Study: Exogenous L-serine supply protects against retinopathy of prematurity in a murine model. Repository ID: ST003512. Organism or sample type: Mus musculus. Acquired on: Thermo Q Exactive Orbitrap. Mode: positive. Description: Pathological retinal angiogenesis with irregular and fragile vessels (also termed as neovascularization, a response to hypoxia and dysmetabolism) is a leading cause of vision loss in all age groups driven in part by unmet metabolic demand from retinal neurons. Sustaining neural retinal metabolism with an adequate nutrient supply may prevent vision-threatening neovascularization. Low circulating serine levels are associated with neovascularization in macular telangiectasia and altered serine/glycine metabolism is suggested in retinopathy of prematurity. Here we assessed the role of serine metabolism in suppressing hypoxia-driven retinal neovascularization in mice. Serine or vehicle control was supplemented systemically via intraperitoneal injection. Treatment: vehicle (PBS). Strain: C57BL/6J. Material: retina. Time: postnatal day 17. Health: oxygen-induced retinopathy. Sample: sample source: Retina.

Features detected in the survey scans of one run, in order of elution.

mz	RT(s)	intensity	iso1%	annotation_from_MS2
162.1508	715	8.7e5	-
156.0764	715	5.1e5	-
276.1179	717	7.2e6	11	C10H18N3O6+
205.0811	717	2.7e6	6	Glutamylglycine, C7H12N2O5 [M+H]+
132.1035	717	1.9e6	-
132.0480	717	1.0e6	-
94.0623	717	4.5e5	-
168.0763	717	4.2e5	-
231.1443	718	4.5e5	-
231.1694	718	3.1e5	-
132.0496	719	4.8e6	-
134.0766	721	3.6e5	-
133.1075	721	3.3e5	-
158.1534	722	5.7e5	-
87.0791	722	5.5e5	-
90.0553	723	2.1e7	3
131.6569	723	4.4e5	-
132.4973	723	4.0e5	-
72.0558	723	3.6e5	-
132.0763	725	9.2e8	5
133.0735	725	9.5e6	4
114.0662	725	8.4e6	5
263.1453	725	7.8e6	8
132.4944	725	3.1e5	-
115.0503	726	3.6e5	-
87.0557	726	3.6e5	-
132.0490	727	7.5e6	5
132.1042	729	7.7e6	-
133.0604	729	6.5e5	-
324.0579	729	4.4e5	-
132.4977	729	3.7e5	-
169.0577	731	5.9e5	-
147.0759	734	5.7e7	5
130.0498	734	4.5e7	4
84.0448	734	1.5e7	3
101.0712	734	8.2e5	-
229.1539	734	8.1e5	-
148.0730	735	3.6e5	-
233.9139	735	3.4e5	-
235.9121	735	2.8e5	-
168.0431	739	1.7e6	-
129.0657	741	1.3e7	4
110.0271	741	5.6e6	1
217.1287	741	4.7e6	7
83.0608	741	2.2e6	4
241.1537	741	1.1e6	13
92.0168	741	3.8e5	-
489.1132	746	8.0e5	15
305.0968	751	1.0e7	10
148.0600	751	5.8e6	4
118.0862	751	5.2e6	4
100.0760	751	9.8e5	5
327.0786	751	4.9e5	12
350.1546	753	1.3e6	14
132.0499	753	4.4e5	-
287.0864	753	3.4e5	-
258.0358	753	3.3e5	18
258.0331	754	7.1e5	8
258.1091	756	1.1e8	9	C8H21NO6P+
104.1071	756	4.9e6	4
184.0727	756	1.2e6	3
336.0862	756	2.9e5	-
124.9997	757	5.4e5	-
176.1023	759	4.8e6	5
132.0482	759	5.1e5	-
146.1169	760	3.2e7	7
364.0637	760	6.7e6	9
152.0562	760	2.5e6	4
132.1041	760	5.7e5	5
106.0500	761	4.7e6	3
110.0571	761	4.4e5	-
168.0683	761	3.0e5	-
118.0791	763	1.8e6	-
276.1906	763	9.2e5	12
88.0397	763	5.3e5	-
156.0762	764	1.3e7	5
76.0398	764	9.3e6	2
165.0874	764	5.2e6	-
110.0713	764	4.8e6	4
146.0596	764	6.8e5	-
176.1274	764	4.1e5	7
147.0889	767	6.9e5	7
146.0919	768	7.6e7	6
86.0604	768	2.3e6	3
128.0817	768	1.1e6	4
87.0445	768	3.2e5	-
189.1226	769	7.1e5	6
118.0610	771	3.2e7	0
101.0348	771	3.8e5	-
277.1018	772	7.4e6	9	.gamma.-Glutamyl-L-glutamic Acid, C10H16N2O7 [M+H]+
119.0644	772	9.8e5	-
447.0664	772	5.0e5	9
324.0579	772	3.8e5	13
112.0506	772	3.3e5	-
119.0581	772	2.9e5	-
216.0623	773	2.0e6	4
152.0484	773	1.3e6	2
160.1080	778	1.2e6	6
160.1689	778	3.6e5	8
160.1326	780	4.5e7	9	C8H18NO2+
122.0811	782	2.9e5	-
229.1174	783	9.7e5	8
118.0791	783	5.4e5	-
142.0260	784	7.0e6	2
283.0444	784	1.0e6	4
113.0710	786	6.3e5	5
176.1023	787	7.6e6	5
159.0759	787	6.7e6	5
308.0899	787	3.4e5	11
104.0898	791	1.3e6	5
104.0510	791	1.1e6	4
86.0748	791	5.0e5	4
87.0293	791	4.6e5	6
86.0457	791	4.2e5	-
104.0707	793	1.2e8	0
87.0443	793	4.6e7	5
86.0604	793	4.2e7	0
105.0740	793	5.8e6	1
69.0340	793	5.4e6	4
68.0500	793	1.3e6	3
80.0499	793	1.2e6	5
79.0421	793	5.2e5	7
87.0591	795	5.1e5	-
86.0750	795	4.7e5	-
104.0516	798	7.5e5	-
86.0458	798	3.0e5	-
427.0939	803	1.2e6	12
175.0820	805	3.2e5	-
130.0496	806	5.8e5	-
147.0759	806	5.4e5	4
118.0862	807	2.5e6	4
291.1287	807	8.4e5	9
101.0599	807	6.5e5	4
100.0760	807	4.8e5	4
184.0264	810	4.2e5	-
206.0546	812	6.4e5	7
367.1380	815	7.8e6	9
427.1049	815	7.6e5	7
104.1072	815	6.5e5	-
124.9997	818	2.5e6	-
184.0726	819	1.9e8	6	C5H15NO4P+
262.0496	819	6.0e6	4
613.1578	819	5.1e6	23
307.0821	819	4.8e6	20
86.0968	819	1.7e6	5
98.9845	819	1.2e6	-
286.0860	819	6.7e5	7
184.0284	821	1.2e6	7
185.0699	821	6.4e5	-
308.0798	821	2.8e5	25
110.0714	828	5.2e5	5
227.1130	829	2.6e6	7	Carnosine, C9H14N4O3 [M+H]+
184.1189	829	8.2e5	-
444.0304	829	3.6e5	9
184.0270	832	7.9e5	-
223.0738	832	3.0e5	9
184.1189	843	3.1e5	-
399.1432	844	8.9e5	13
168.0684	844	3.5e5	5
276.1543	856	3.2e5	9
464.0802	891	5.4e5	11
132.0764	913	8.6e6	4
162.1119	913	1.6e6	5
130.0497	913	6.1e5	-
147.0759	913	5.2e5	-
126.0218	913	4.6e5	-
87.0445	913	4.0e5	-
160.1327	913	3.7e5	-
367.1331	935	3.3e6	13
322.0757	937	1.4e7	12	C11H16NO10+
344.0575	937	8.7e6	11
360.0312	937	2.9e6	11
304.0652	937	1.7e6	11
665.1264	937	1.5e6	21
194.0441	937	8.3e5	9
276.0704	937	7.1e5	9
212.0546	937	6.0e5	8
165.0209	937	5.6e5	-
286.0547	937	4.3e5	11
258.0599	937	4.0e5	9
189.0571	937	4.0e5	8
262.0497	937	3.1e5	-
122.0811	962	4.7e5	-
257.9318	1001	2.5e6	0
262.8872	1003	5.6e5	-
242.6411	1025	6.8e5	21
104.1258	1086	5.0e5	-
104.0877	1087	7.2e5	-
105.1040	1090	2.8e5	-
104.0877	1094	1.3e6	6
105.1103	1095	6.5e6	-
104.1070	1096	1.1e8	0
105.1040	1097	3.6e5	8
104.1260	1100	1.2e6	6
104.1264	1103	1.0e6	7
104.0876	1104	1.2e6	-
137.0705	1106	1.4e6	6	C7H9N2O+
104.1266	1106	8.7e5	-
104.0878	1110	8.0e5	5
104.0880	1121	3.7e5	-
104.1265	1121	3.5e5	-
104.1261	1125	3.7e5	-
203.1494	1174	1.0e6	7
86.0968	1188	5.7e6	6
116.0706	1225	1.5e6	-	C5H10NO2+
115.0866	1228	3.8e5	4
133.0968	1229	1.6e6	4
128.9533	1284	8.2e5	1
229.0495	1284	4.4e5	-
144.9271	1297	5.3e5	-
96.9279	1311	4.3e5	-
176.8746	1312	3.5e6	1
94.9298	1312	2.9e6	-
298.8123	1314	3.1e5	-
216.8669	1315	3.0e5	-
282.8384	1317	9.5e5	-
160.9007	1318	1.2e7	1
78.9561	1320	2.9e6	-
200.8930	1320	1.1e6	-
322.8308	1320	6.3e5	3
388.8024	1320	3.4e5	-
266.8644	1321	2.4e6	2
128.9265	1323	2.9e5	-
128.9532	1326	3.3e7	1
144.9269	1326	2.6e7	1
250.8907	1326	4.6e6	2
234.9168	1326	3.9e6	2
290.8829	1326	3.2e6	2
184.9192	1326	2.5e6	1
274.9090	1326	2.4e6	2
168.9453	1326	2.4e6	1
306.8568	1326	1.8e6	-
356.8545	1326	1.3e6	3
340.8807	1326	8.4e5	3
396.8471	1326	7.4e5	3
412.8210	1326	5.5e5	5
334.8726	1326	4.1e5	4
224.9115	1326	3.6e5	-
380.8732	1326	3.3e5	-
372.8285	1327	8.8e5	4
208.9377	1327	3.0e5	-
268.8626	1328	3.1e5	-
176.8746	1336	2.5e6	-
178.8727	1337	5.4e5	-
147.1122	1344	1.5e6	5
130.0859	1344	9.6e5	5
84.0812	1344	7.7e5	4
175.1183	1356	1.4e7	7
185.1265	1360	5.2e6	0
132.0765	1360	3.5e5	-
189.1591	1396	8.4e5	-
161.1280	1403	8.2e5	6
246.1804	1407	3.2e6	11
175.1436	1502	3.2e5	-
